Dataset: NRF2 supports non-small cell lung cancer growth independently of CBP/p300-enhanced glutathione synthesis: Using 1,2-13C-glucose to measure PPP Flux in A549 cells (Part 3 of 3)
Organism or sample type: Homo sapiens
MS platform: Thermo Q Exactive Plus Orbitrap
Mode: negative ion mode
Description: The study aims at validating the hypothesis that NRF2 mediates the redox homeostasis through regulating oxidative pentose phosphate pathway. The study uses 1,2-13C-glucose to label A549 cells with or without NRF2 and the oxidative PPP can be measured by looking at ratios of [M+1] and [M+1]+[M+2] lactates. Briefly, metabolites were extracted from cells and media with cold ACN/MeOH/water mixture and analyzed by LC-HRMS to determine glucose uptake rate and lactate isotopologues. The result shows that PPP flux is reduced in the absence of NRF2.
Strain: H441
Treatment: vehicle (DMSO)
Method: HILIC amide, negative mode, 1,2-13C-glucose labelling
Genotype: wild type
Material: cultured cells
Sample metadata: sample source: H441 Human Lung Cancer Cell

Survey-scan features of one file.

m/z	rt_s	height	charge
336.971	251	4.3e6	1
240.952	251	2.2e6	1
91.030	251	2.0e6	-
388.065	251	1.4e6	1
324.914	251	9.4e5	-
249.057	251	9.0e5	-
422.891	251	7.4e5	-
630.903	251	6.9e5	1
534.923	251	3.8e5	-
436.906	251	4.0e6	1
534.884	251	1.7e6	1
420.933	251	1.1e6	-
343.020	251	1.1e6	1
632.861	251	7.3e5	1
356.941	251	3.8e5	-
454.918	251	3.8e5	-
548.899	252	3.9e6	1
434.948	252	3.3e6	1
646.877	252	1.3e6	1
139.975	252	7.1e5	-
132.945	252	4.7e5	-
744.854	252	4.1e5	-
440.997	252	3.9e5	-
116.062	252	3.6e5	-
322.955	252	1.6e6	1
532.925	252	1.5e6	1
269.249	252	3.6e5	-
616.887	252	3.4e5	-
108.011	252	4.0e6	-
238.994	252	2.7e6	-
516.951	252	3.2e5	-
499.921	253	5.1e5	-
63.961	253	3.3e6	-
401.944	253	9.6e5	-
303.967	253	6.8e5	-
483.947	253	3.8e5	-
385.970	253	6.1e5	-
287.993	253	5.6e5	-
450.942	253	3.5e5	-
191.973	253	3.0e6	1
64.969	253	2.4e6	-
336.992	253	3.3e5	-
282.006	254	2.1e6	1
255.233	254	9.8e5	-
109.011	254	5.0e5	-
145.965	254	5.0e5	-
236.000	254	3.6e5	-
116.062	254	3.4e5	-
124.006	254	2.1e6	-
138.039	254	8.7e5	-
283.264	254	7.2e5	-
65.957	254	3.3e5	-
89.023	254	4.1e6	-
88.039	254	3.5e6	-
103.002	254	1.6e6	-
114.935	254	1.1e6	-
212.979	254	1.1e6	-
194.963	254	7.2e5	-
420.118	254	7.0e5	-
220.026	254	4.3e5	-
116.933	254	4.1e5	-
366.072	254	3.4e5	-
424.132	254	3.3e5	-
175.999	254	3.5e6	1
266.032	254	3.1e6	1
168.989	254	3.0e6	-
91.030	254	2.2e6	-
119.016	254	2.0e6	-
112.984	254	1.8e6	-
235.016	254	1.0e6	-
221.030	254	5.4e5	-
261.053	254	4.0e5	-
192.989	254	3.9e5	-
116.062	254	3.6e5	-
217.003	254	3.4e5	-
264.063	254	3.4e5	-
221.048	255	1.5e6	-
186.017	255	7.7e5	-
179.037	255	7.0e5	-
203.017	255	6.0e5	-
192.011	255	5.1e5	-
130.050	255	4.4e6	-
354.022	255	1.6e6	-
272.019	255	1.1e6	-
306.982	255	7.1e5	-
350.024	255	5.3e5	-
320.997	255	2.5e6	1
436.025	255	1.1e6	-
388.985	255	9.6e5	-
552.991	255	5.5e5	-
514.030	255	4.1e5	-
634.994	255	3.6e5	-
199.069	255	3.4e6	-
403.000	255	2.6e6	-
246.059	255	8.0e5	-
322.041	255	7.3e5	-
470.988	255	6.3e5	-
447.086	255	4.9e5	-
196.059	255	3.8e5	-
320.034	256	2.2e6	-
217.033	256	1.8e6	-
201.076	256	1.7e6	-
567.006	256	1.6e6	-
445.079	256	1.2e6	-
527.083	256	1.2e6	-
363.077	256	1.0e6	-
238.031	256	1.0e6	-
404.044	256	8.2e5	-
365.083	256	5.4e5	-
281.073	256	5.1e5	-
568.050	256	4.6e5	-
213.057	256	4.2e5	-
402.037	256	2.8e6	-
744.066	256	1.5e6	-
566.043	256	1.4e6	-
198.038	256	6.8e5	-
609.086	256	6.2e5	-
223.030	256	5.7e5	-
540.066	256	5.3e5	-
622.070	256	5.0e5	-
91.049	256	4.7e5	-
691.089	256	3.9e5	-
262.976	256	3.8e5	-
140.963	256	3.7e6	-
484.040	256	2.3e6	-
485.004	256	1.9e6	-
376.061	256	1.2e6	-
648.047	256	1.0e6	-
649.010	256	9.3e5	-
241.080	256	4.3e5	-
529.089	256	4.2e5	-
109.985	256	4.0e5	-
358.995	257	5.0e6	-
276.992	257	4.4e6	-
440.998	257	4.3e6	-
662.063	257	3.8e6	1
500.063	257	3.1e6	1
582.066	257	1.8e6	1
375.015	257	1.5e6	-
457.019	257	1.3e6	-
458.063	257	1.1e6	-
294.057	257	1.0e6	-
486.047	257	7.7e5	-
304.855	257	7.4e5	-
730.050	257	6.9e5	-
746.072	257	5.6e5	-
222.915	257	4.3e5	-
468.708	257	4.3e5	-
64.452	257	3.6e5	-
299.036	257	3.3e5	-
116.971	257	1.5e6	-
141.003	257	9.1e5	-
215.064	257	7.5e5	-
68.781	257	5.9e5	-
731.013	257	4.0e5	-
141.008	257	2.7e6	-
702.027	257	1.8e6	-
141.007	257	1.3e6	-
194.988	257	1.3e6	-
687.008	257	8.8e5	-
386.787	257	6.2e5	-
799.047	257	5.5e5	-
71.013	257	4.2e5	-
212.054	257	3.4e6	-
294.069	257	1.1e6	-
540.080	257	9.2e5	-
149.045	257	6.9e5	-
239.077	257	6.5e5	-
308.031	257	6.4e5	-
198.049	257	6.0e5	-
212.065	258	4.5e6	-
605.005	258	1.7e6	-
376.072	258	1.5e6	-
130.061	258	9.3e5	-
469.355	258	6.2e5	-
523.001	258	2.8e6	-
458.076	258	1.6e6	-
622.081	258	8.4e5	-
171.027	258	7.8e5	-
444.985	258	5.7e5	-
280.979	258	5.4e5	-
551.448	258	4.4e5	-
635.041	258	3.1e6	1
783.027	258	1.7e6	1
798.046	258	1.4e6	-
387.271	258	1.1e6	-
79.450	258	1.1e6	-
96.757	258	8.3e5	-
70.337	258	7.1e5	-
117.258	258	5.8e5	-
288.008	258	5.6e5	-
70.450	258	4.3e5	-
113.023	258	4.3e5	-
135.029	258	2.7e6	-
68.781	258	5.5e5	-
442.002	259	5.7e5	-
526.988	259	4.4e5	-
659.015	259	1.1e6	-
390.034	259	8.0e5	-
359.999	259	6.1e5	-
